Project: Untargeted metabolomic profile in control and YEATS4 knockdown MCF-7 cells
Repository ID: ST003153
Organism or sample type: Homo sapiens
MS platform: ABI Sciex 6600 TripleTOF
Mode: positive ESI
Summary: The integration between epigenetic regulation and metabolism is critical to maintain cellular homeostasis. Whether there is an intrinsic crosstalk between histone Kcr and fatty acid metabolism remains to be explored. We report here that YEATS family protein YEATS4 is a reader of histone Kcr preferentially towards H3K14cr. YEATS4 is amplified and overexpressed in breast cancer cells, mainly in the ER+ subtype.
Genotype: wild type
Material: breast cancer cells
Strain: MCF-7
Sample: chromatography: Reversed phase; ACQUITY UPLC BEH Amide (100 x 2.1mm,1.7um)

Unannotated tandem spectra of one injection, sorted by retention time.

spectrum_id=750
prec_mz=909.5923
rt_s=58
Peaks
184.078 100
185.084 14
188.871 14
295.018 14
431.112 14
598.216 14
612.170 14
711.448 14
777.387 14
845.619 34

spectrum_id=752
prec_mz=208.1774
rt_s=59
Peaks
41.041 21
59.050 21
69.071 21
91.056 69
106.041 21
120.081 31
178.135 31
192.141 31
193.158 52
208.174 100

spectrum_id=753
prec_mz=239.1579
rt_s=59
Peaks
42.051 33
43.954 33
45.035 100
58.039 33
58.953 33
60.046 33
76.976 33
89.062 67
193.152 67
208.176 100

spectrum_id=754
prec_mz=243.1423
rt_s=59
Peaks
49.033 50
67.033 50
95.066 50
100.078 50
106.064 100
109.102 50
111.056 50
135.085 100
198.080 100
226.098 100

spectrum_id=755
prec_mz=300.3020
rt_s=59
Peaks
56.051 78
57.072 16
69.070 49
81.073 35
83.090 20
93.072 22
95.088 20
252.279 44
264.273 46
282.292 100

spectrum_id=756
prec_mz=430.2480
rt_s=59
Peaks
61.996 25
79.050 25
81.072 25
82.875 25
85.105 25
185.099 75
252.281 50
256.135 50
264.275 50
282.287 100

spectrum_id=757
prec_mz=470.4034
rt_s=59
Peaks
54.976 6
81.072 6
83.047 6
85.109 6
95.082 6
245.201 19
363.318 19
381.331 100
399.333 53
417.359 32

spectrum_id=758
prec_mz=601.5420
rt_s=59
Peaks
67.048 20
74.942 20
117.990 20
265.277 40
321.366 40
336.173 40
381.328 80
399.341 40
417.365 40
601.540 100

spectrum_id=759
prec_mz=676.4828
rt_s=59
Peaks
43.000 7
96.092 7
104.958 7
121.098 7
184.079 100
443.721 14
535.495 14
601.561 21
670.886 14
676.486 43

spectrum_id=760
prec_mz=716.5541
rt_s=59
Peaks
184.079 32
575.525 100

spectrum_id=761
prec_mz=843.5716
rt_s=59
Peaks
64.080 8
66.880 8
184.079 23
453.433 15
541.116 15
575.521 100
702.575 39
716.561 23
788.562 15
825.598 15

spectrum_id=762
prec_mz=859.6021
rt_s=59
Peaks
102.962 19
107.910 19
184.079 100
185.080 28
262.057 19
605.296 19
650.252 19
702.575 19
722.495 19
841.659 19

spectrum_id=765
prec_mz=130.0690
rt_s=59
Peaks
41.040 5
42.033 5
44.053 5
51.025 7
56.049 5
58.028 5
77.040 57
103.055 61
128.053 9
130.072 100

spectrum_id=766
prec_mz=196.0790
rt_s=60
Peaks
45.034 50
59.047 50
78.036 50
79.043 50
81.074 50
123.059 100
124.057 50
130.071 100
133.043 50
137.064 50

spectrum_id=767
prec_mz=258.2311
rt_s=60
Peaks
49.049 50
57.069 50
57.894 50
73.030 50
76.089 50
94.053 50
105.069 50
108.045 50
117.069 100
134.138 50

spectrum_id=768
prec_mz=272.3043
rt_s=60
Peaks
43.054 25
55.057 25
57.072 25
67.058 25
71.084 25
73.030 25
74.060 25
75.026 100
82.067 25
109.105 50

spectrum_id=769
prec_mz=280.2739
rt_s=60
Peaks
57.071 13
58.075 8
59.052 6
101.060 6
149.027 100
150.033 72
201.058 6
202.055 13

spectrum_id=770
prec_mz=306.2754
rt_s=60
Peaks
57.073 25
72.077 25
73.062 50
74.059 75
149.039 50
150.029 100
186.196 50
244.241 50
246.208 50
280.112 50

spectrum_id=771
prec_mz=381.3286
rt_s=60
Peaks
71.072 100
85.056 100
89.061 100
108.026 100
152.968 100
156.055 100
161.129 100
171.090 100
175.154 100
190.088 100

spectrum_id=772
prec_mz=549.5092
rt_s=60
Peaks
83.083 33
89.045 33
111.118 33
112.074 33
115.157 33
129.139 33
150.027 33
238.073 33
240.120 33
549.514 100

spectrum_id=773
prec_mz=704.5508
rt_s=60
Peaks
184.081 100
245.981 6
603.855 6
686.453 6
704.551 41

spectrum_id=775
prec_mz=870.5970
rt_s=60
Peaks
86.100 12
93.945 6
107.103 6
184.083 45
193.207 6
576.550 12
577.536 12
718.568 100
732.589 18
815.570 12

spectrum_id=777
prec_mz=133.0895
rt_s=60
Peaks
43.054 100
45.038 86
45.994 86
46.907 86
47.977 86
48.971 86
50.975 86
52.056 86
77.022 100
89.029 100

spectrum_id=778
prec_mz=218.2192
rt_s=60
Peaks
41.042 40
44.052 20
45.034 20
57.072 40
62.058 20
70.065 100
88.077 60
102.102 40
144.087 40
145.091 40

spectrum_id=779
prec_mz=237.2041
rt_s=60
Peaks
41.041 12
45.031 12
59.052 12
80.054 23
87.044 12
88.083 12
108.049 23
110.061 12
123.044 12
125.072 100

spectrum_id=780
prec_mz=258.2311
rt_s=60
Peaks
53.000 33
57.069 33
61.029 33
79.870 33
84.082 100
86.099 67
91.056 67
117.074 67
157.082 100
241.012 67

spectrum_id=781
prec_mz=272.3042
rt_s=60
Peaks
43.056 40
44.043 20
57.065 20
67.044 20
69.069 20
74.063 40
75.032 60
86.096 40
104.109 60
272.307 100

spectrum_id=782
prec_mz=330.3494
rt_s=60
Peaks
65.949 10
83.089 10
88.075 19
90.034 10
91.056 19
98.986 29
125.116 10
198.086 19
235.024 19
330.349 100

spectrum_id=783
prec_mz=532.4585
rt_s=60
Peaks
55.018 50
70.069 25
73.030 25
89.061 50
91.977 25
105.006 25
123.058 50
143.021 100
329.237 50
330.360 50

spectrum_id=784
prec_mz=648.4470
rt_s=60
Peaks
114.851 25
136.052 25
143.023 25
145.874 25
161.122 25
164.057 25
165.133 25
184.079 100
212.120 25
249.046 25
